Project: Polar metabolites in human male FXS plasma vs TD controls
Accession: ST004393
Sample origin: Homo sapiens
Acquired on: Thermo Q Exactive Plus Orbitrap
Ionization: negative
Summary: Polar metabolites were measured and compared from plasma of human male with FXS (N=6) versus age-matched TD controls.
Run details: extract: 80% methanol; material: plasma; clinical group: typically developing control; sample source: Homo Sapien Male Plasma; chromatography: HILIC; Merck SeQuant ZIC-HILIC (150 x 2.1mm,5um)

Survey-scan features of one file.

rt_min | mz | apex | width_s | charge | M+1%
5.09 | 285.071 | 5.9e5 | 13 | 2 | 29
5.09 | 310.902 | 5.1e5 | 20 | - | -
5.09 | 350.004 | 3.7e5 | 14 | 1 | 16
5.09 | 208.934 | 3.3e5 | 31 | - | -
5.09 | 156.943 | 3.3e5 | 19 | - | -
5.09 | 294.888 | 1.5e5 | 16 | - | -
5.09 | 269.979 | 1.5e5 | 9 | - | -
5.09 | 268.998 | 9.9e4 | 10 | - | -
5.09 | 427.982 | 9.8e4 | 16 | - | -
5.09 | 165.066 | 7.4e4 | 6 | - | -
5.09 | 293.891 | 1.6e5 | 19 | 1 | 7
5.11 | 170.996 | 6.4e5 | 159 | - | -
5.11 | 270.976 | 5.6e5 | 9 | - | -
5.11 | 370.869 | 1.5e5 | 19 | 1 | 24
5.11 | 148.990 | 1.2e5 | 10 | - | -
5.11 | 311.902 | 1.1e5 | 17 | - | -
5.14 | 186.045 | 3.3e5 | 11 | - | -
5.14 | 288.986 | 3.1e5 | 9 | - | -
5.14 | 221.012 | 2.5e5 | 11 | 1 | 4
5.14 | 233.012 | 1.4e5 | 10 | - | -
5.14 | 134.972 | 1.1e5 | 31 | - | -
5.14 | 173.056 | 9.1e4 | 6 | - | -
5.14 | 287.990 | 8.8e4 | 10 | - | -
5.14 | 98.035 | 8.0e4 | 6 | - | -
5.14 | 139.039 | 7.0e4 | 10 | - | -
5.14 | 111.044 | 6.5e4 | 9 | - | -
5.16 | 71.012 | 3.2e5 | 23 | - | -
5.16 | 194.045 | 2.3e5 | 14 | - | -
5.16 | 146.045 | 1.4e5 | 11 | - | -
5.16 | 190.050 | 1.0e5 | 10 | - | -
5.16 | 140.045 | 9.7e4 | 6 | - | -
5.16 | 150.055 | 7.5e4 | 9 | - | -
5.16 | 206.046 | 7.3e4 | 9 | - | -
5.16 | 139.014 | 7.1e4 | 6 | - | -
5.16 | 207.077 | 7.1e4 | 7 | - | -
5.18 | 267.110 | 1.8e5 | 24 | - | -
5.18 | 94.976 | 1.3e5 | 14 | - | -
5.18 | 115.014 | 1.2e5 | 6 | - | -
5.18 | 99.044 | 8.4e4 | 27 | - | -
5.18 | 97.003 | 6.9e4 | 6 | - | -
